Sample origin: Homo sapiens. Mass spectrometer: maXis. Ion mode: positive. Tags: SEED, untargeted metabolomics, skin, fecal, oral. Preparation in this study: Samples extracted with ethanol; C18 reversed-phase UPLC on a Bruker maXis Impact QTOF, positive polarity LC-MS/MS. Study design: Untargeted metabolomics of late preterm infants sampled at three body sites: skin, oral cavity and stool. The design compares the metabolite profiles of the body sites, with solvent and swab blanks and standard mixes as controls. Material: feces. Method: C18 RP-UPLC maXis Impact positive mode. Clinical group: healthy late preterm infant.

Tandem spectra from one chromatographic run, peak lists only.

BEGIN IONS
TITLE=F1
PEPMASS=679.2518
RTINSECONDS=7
365.1358 999
337.1052 483
366.1390 242
338.1081 104
END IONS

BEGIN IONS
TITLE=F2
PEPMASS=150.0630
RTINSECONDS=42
105.0346 999
95.0499 346
77.0402 223
106.0391 60
150.0634 31
END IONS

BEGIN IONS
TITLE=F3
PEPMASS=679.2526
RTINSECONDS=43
365.1358 999
337.1046 497
366.1403 202
338.1081 99
367.1451 22
END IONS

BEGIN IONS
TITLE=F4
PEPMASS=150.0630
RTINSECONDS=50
105.0355 999
95.0501 343
77.0398 168
106.0404 111
56.9700 23
END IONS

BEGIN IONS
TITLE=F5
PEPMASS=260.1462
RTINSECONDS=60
171.0860 999
180.0908 606
217.0746 493
199.0647 237
118.0466 186
127.0529 144
144.0624 141
162.0816 130
125.0957 95
235.0847 88
151.0707 70
191.0589 53
109.0418 48
173.0478 42
159.0328 40
181.0537 39
135.0571 37
143.1069 33
218.0782 32
127.0069 29
155.0390 28
177.0439 27
181.0927 26
107.0859 24
165.0450 23
145.0154 22
163.0278 21
105.0355 21
200.0677 21
129.0210 21
141.0221 20
END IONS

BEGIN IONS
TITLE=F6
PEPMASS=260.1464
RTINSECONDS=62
171.0860 999
180.0911 532
217.0752 471
118.0465 212
199.0642 191
144.0622 164
127.0516 160
235.0853 120
125.0966 98
162.0803 98
151.0697 68
181.0524 52
173.0504 41
107.0858 40
191.0601 39
153.0679 34
143.1059 34
177.0456 32
218.0777 31
129.0227 30
147.0341 30
83.0500 29
172.0871 28
127.0069 22
145.0173 22
163.0309 22
197.0118 21
END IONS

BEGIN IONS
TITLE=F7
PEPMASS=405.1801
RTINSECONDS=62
217.0749 999
245.0699 973
263.0805 532
199.0641 465
235.0860 369
218.0794 109
227.0599 88
181.0542 88
246.0733 84
264.0838 60
341.1651 51
323.1516 33
200.0672 31
143.1071 30
236.0897 25
359.1781 24
END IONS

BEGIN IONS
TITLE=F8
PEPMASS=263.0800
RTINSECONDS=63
261.1317 999
217.0754 214
171.0857 154
180.0885 78
118.0462 76
127.0540 69
199.0635 63
143.1051 56
125.0957 46
173.0857 45
200.0678 42
218.0816 42
105.0361 42
235.0852 42
151.0706 40
144.0645 38
163.0043 38
181.0921 38
175.0805 37
107.0874 36
173.0487 33
159.0325 31
150.9867 29
191.0572 29
END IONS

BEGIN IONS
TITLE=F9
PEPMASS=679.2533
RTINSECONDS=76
365.1365 999
337.1046 542
366.1382 235
338.1097 99
367.1432 45
END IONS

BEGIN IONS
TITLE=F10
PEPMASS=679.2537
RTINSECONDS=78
365.1361 999
337.1051 603
366.1403 219
338.1084 103
367.1431 27
END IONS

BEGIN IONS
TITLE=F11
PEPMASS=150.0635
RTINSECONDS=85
105.0356 999
95.0502 482
77.0402 259
106.0385 87
96.0529 42
118.9354 42
134.9522 38
86.9649 31
150.0634 26
END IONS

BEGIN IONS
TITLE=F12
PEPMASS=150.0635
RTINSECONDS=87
105.0352 999
95.0507 413
77.0404 266
134.9535 100
86.9646 65
106.0383 64
118.9367 32
115.0099 30
106.9598 27
78.0418 24
102.9957 21
136.9512 21
END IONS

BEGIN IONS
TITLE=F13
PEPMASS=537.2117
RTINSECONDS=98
337.1055 999
338.1081 217
225.1095 130
223.0958 48
339.1110 34
END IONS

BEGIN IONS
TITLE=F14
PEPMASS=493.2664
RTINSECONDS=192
267.1580 999
493.2651 848
435.2213 610
265.1427 335
251.1285 186
249.1118 171
436.2249 161
153.1284 149
281.1385 139
247.0982 132
268.1601 113
283.1496 96
149.0593 93
295.1363 84
185.0831 83
267.1243 78
265.1110 77
277.1226 76
181.0522 70
337.1024 68
216.1220 65
253.1440 62
233.0778 58
211.0749 57
151.0409 57
135.1157 54
266.1429 54
263.1245 54
105.0351 51
435.1710 51
127.0407 46
313.0980 44
279.1223 43
248.1027 39
389.0942 39
282.1433 38
END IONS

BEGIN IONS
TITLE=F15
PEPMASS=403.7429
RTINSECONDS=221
133.0880 999
89.0622 871
251.0811 531
277.0994 452
240.1139 423
285.0673 423
381.1985 348
177.1133 345
105.0354 338
163.0774 314
233.0780 309
207.0551 289
218.0980 256
215.0235 249
149.0600 216
381.7015 203
321.1260 177
371.0801 158
174.0750 141
144.0790 138
196.0922 137
197.0137 137
163.0280 134
290.1176 132
102.0711 128
183.0831 126
208.0658 126
262.1297 124
267.0575 124
296.1020 124
389.0955 121
124.0810 117
153.0554 116
303.1208 113
167.0715 108
162.0627 107
END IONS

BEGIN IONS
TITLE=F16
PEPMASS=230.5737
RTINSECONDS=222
105.0353 999
149.0613 602
215.0244 584
197.0137 355
179.0029 200
106.0387 108
95.0508 89
160.9932 80
150.0642 78
77.0409 63
216.0274 40
163.0296 36
198.0176 28
181.0378 27
145.0176 22
END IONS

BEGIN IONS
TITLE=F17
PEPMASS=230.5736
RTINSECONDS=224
105.0355 999
215.0243 645
149.0612 544
197.0142 441
179.0032 254
95.0510 115
160.9929 101
106.0384 98
150.0643 97
77.0409 81
216.0270 52
163.0286 50
198.0167 44
181.0396 33
117.0029 27
119.0028 26
100.9925 22
END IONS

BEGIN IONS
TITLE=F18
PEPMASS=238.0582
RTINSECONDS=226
105.0352 999
150.9856 501
149.0612 303
168.9951 290
212.9870 199
95.0514 187
106.0392 118
77.0402 101
215.0239 94
151.9904 93
148.9909 75
105.0708 69
133.1015 65
163.0760 59
177.0014 49
182.9730 47
135.0798 47
160.9804 47
95.0870 45
194.9770 45
230.9947 44
195.0146 41
168.1407 40
137.0644 38
109.0627 37
END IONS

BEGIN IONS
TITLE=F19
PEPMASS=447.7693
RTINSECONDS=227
233.0800 999
89.0607 748
234.0841 670
235.0860 655
133.0871 470
177.1132 401
149.0620 341
105.0358 202
251.0805 168
144.0780 167
277.0975 164
230.0718 155
285.0661 154
124.0814 129
425.2295 121
235.1344 106
218.1004 105
240.1145 100
196.0877 95
73.0311 88
445.2418 82
207.0573 81
163.0771 81
221.1370 68
90.0645 68
166.0927 64
215.0214 64
309.0609 61
107.0717 57
131.0868 57
295.2058 57
435.2218 57
102.0692 53
365.1498 53
278.1053 52
87.0473 52
END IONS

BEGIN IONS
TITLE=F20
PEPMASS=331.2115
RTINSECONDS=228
331.2119 999
149.0608 865
105.0350 390
150.0652 96
215.0241 85
329.1965 80
230.0726 70
285.0663 60
267.0562 42
197.0140 38
179.0028 33
181.0400 28
163.0287 26
106.0380 21
END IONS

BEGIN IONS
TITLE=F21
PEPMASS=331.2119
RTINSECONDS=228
149.0611 999
331.2115 885
105.0349 387
150.0645 120
215.0238 79
329.1960 66
285.0656 50
230.0719 49
197.0145 33
267.0542 28
END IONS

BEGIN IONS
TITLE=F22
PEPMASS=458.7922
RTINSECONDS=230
251.1631 999
233.0806 792
133.0874 572
89.0615 456
177.1134 259
249.1475 178
252.1675 109
102.0699 99
124.0818 89
251.1311 82
234.0841 68
155.1035 67
456.2509 64
247.0569 60
221.1408 51
149.0600 51
247.1313 51
105.0346 49
215.0237 43
109.0664 40
87.0475 39
73.0316 39
197.0152 38
145.0995 38
179.0005 36
457.2379 36
233.1144 34
117.0940 32
146.0939 31
249.0645 31
144.0801 30
111.0739 29
131.0717 28
191.1065 28
137.0987 27
275.1196 27
END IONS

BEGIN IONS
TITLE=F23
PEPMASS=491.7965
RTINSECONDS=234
133.0869 999
89.0614 660
177.1125 557
233.0796 370
285.0655 189
149.0611 187
215.0248 160
221.1406 158
249.1479 143
144.0784 137
166.0906 137
197.0133 131
281.1380 122
283.1552 118
102.0695 112
240.1165 106
279.1599 105
131.0718 100
267.1581 99
134.0896 98
188.1052 96
283.0552 94
281.1698 85
251.0799 83
303.0273 83
267.0588 83
277.1040 81
164.1069 76
489.2416 74
279.1274 72
281.0120 71
197.1312 70
175.1108 69
262.1244 68
218.1047 67
265.1411 67
END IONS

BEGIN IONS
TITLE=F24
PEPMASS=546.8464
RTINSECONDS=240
337.1074 999
133.0870 244
89.0614 180
338.1101 173
233.0794 140
177.1132 123
102.0689 45
545.2903 38
124.0821 37
335.1850 31
144.0780 27
155.1017 26
134.0906 26
221.1391 21
233.1171 21
END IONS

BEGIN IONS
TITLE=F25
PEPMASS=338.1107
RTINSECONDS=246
338.1083 999
336.1917 879
197.0142 813
215.0228 739
151.1111 485
285.0677 452
335.1840 435
133.1027 432
179.0046 345
105.0359 301
125.0973 293
167.0732 252
109.0656 227
153.0945 224
107.0883 216
END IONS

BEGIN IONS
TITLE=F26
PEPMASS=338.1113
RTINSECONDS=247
338.1118 999
215.0227 939
197.0127 573
336.1882 544
335.1848 450
105.0351 397
267.0535 292
149.0639 260
109.0650 255
286.0765 231
123.0813 229
175.0770 216
191.1043 210
END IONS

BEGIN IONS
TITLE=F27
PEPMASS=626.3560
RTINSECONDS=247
623.0370 999
626.3560 554
624.0389 264
133.0870 135
541.0140 92
89.0615 91
177.1135 83
623.3458 74
144.0783 71
622.0344 53
166.0926 52
623.8503 40
559.0236 38
188.1040 26
478.9967 26
540.0105 24
476.9992 24
394.9766 22
477.9930 21
542.0156 21
221.1399 21
END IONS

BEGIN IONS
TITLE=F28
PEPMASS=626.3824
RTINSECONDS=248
623.0384 999
624.0389 245
133.0873 161
89.0616 106
541.0140 92
177.1136 86
102.0701 44
124.0833 44
155.1009 36
622.0362 36
559.0230 33
623.3433 31
540.0108 26
478.9964 25
542.0146 24
144.0788 24
477.0039 22
166.0918 21
END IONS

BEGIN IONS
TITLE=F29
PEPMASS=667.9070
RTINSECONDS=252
133.0877 999
89.0622 635
177.1143 589
144.0800 234
124.0839 218
102.0695 183
188.1050 167
221.1394 166
87.0461 164
199.1285 150
351.2181 129
323.1897 116
166.0921 115
175.0986 83
155.1012 82
80.0560 74
134.0926 74
146.0920 74
622.0339 71
337.1075 69
337.1999 65
265.1669 62
90.0644 59
210.1208 54
349.2042 53
156.0791 49
365.1984 44
103.0414 44
73.0298 43
117.0905 43
489.3320 42
365.1376 42
352.1876 40
665.3566 38
437.2356 37
168.0705 36
END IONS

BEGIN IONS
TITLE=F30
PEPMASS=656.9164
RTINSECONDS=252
181.0507 999
133.0883 417
177.1138 325
89.0613 310
338.1134 217
337.1080 202
339.1178 133
654.3739 133
102.0707 124
654.8758 117
655.3664 101
343.1099 83
365.1428 82
149.0645 81
146.0974 77
182.0546 71
351.2181 66
199.0623 65
347.1066 63
107.0491 55
365.0244 55
235.0999 53
557.2364 53
144.0767 50
134.0929 47
329.1255 47
175.0836 47
END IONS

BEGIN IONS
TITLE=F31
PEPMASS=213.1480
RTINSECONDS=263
105.0352 999
149.0611 419
95.0503 118
106.0377 103
150.0651 68
77.0396 62
135.1175 56
107.0867 48
133.1016 44
93.0717 25
105.0721 25
99.0441 25
95.0878 23
END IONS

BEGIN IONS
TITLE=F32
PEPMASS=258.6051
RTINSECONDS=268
105.0349 999
163.0766 488
215.0238 412
197.0134 261
179.0033 130
106.0396 76
164.0779 58
160.9922 57
216.0280 36
95.0512 35
233.0337 32
191.0593 23
77.0405 22
198.0184 21
END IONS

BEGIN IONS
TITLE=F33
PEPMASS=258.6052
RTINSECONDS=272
105.0348 999
215.0243 536
163.0768 382
197.0137 348
179.0028 186
106.0384 89
160.9923 74
216.0273 53
164.0800 51
198.0176 40
233.0349 39
211.0293 38
95.0505 36
77.0409 31
229.0383 25
209.0704 21
191.0612 21
END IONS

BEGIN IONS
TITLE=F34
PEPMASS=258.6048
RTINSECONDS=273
105.0350 999
215.0240 546
163.0766 361
197.0137 353
179.0031 190
106.0384 87
160.9924 73
95.0508 52
164.0802 45
216.0287 44
211.0286 40
233.0356 39
229.0389 39
77.0408 26
198.0177 25
151.0285 22
191.0605 22
180.0070 21
209.0710 21
133.0193 21
193.0191 20
END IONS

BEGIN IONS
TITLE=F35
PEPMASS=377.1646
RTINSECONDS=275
258.1031 999
215.0242 441
105.0347 342
197.0134 277
313.0979 275
295.0872 204
179.0022 152
209.0701 100
191.0597 78
197.0842 65
160.9922 63
259.1058 46
163.0770 37
255.0552 34
216.0275 33
314.1017 30
296.0919 27
157.0536 25
233.0347 25
277.0753 25
106.0371 25
133.0181 23
198.0166 23
249.1030 23
149.0607 21
206.0899 20
END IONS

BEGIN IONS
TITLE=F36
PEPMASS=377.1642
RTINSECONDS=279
258.1033 999
215.0238 734
295.0871 496
197.0133 441
313.0976 273
179.0026 242
105.0349 232
197.0843 208
206.0895 134
209.0701 117
191.0608 111
160.9922 105
277.0760 88
145.0714 81
296.0907 62
255.0554 53
259.1058 53
216.0264 52
233.0341 47
154.0761 39
173.0497 37
314.1010 35
207.0549 32
319.0503 31
198.0168 28
163.0773 27
189.0450 26
237.0448 25
289.1335 23
106.0378 22
157.0519 22
END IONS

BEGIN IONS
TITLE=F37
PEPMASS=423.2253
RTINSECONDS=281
258.1028 999
215.0229 463
295.0864 351
417.1243 334
399.1107 315
313.0955 241
197.0132 225
105.0339 222
197.0833 201
287.1189 189
206.0909 177
179.0023 166
247.0864 162
209.0691 149
163.0761 131
387.2108 123
269.1078 122
421.2557 111
369.1960 108
295.1563 104
191.0585 103
277.0782 93
400.1169 84
157.0526 78
166.0581 73
257.0967 68
351.1877 68
217.1451 63
180.9925 63
255.0564 62
421.2179 62
296.0908 62
152.9940 60
418.1263 59
160.9906 57
304.1599 56
END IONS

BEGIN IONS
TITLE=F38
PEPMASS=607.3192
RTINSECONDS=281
387.2070 999
369.1974 437
366.1398 212
388.2099 203
365.1390 153
261.1107 123
351.1870 102
287.1180 99
370.2020 98
607.3168 76
367.1418 68
262.1137 63
277.2177 53
247.0863 46
269.1053 38
367.2124 35
133.0873 33
353.2325 32
389.2050 27
371.2042 26
177.1127 26
295.2242 25
352.1915 24
251.0930 22
333.1724 21
END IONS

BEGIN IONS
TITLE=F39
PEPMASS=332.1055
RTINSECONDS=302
149.0598 999
140.0143 430
105.0343 244
177.0296 236
150.0634 78
332.1059 49
106.0390 36
195.0400 23
100.0245 22
95.0501 21
END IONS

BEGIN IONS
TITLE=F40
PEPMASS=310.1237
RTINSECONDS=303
166.9558 999
116.0164 330
118.0324 221
71.0147 134
100.0219 132
184.9660 93
168.9529 42
167.9581 39
105.0329 26
86.9909 24
END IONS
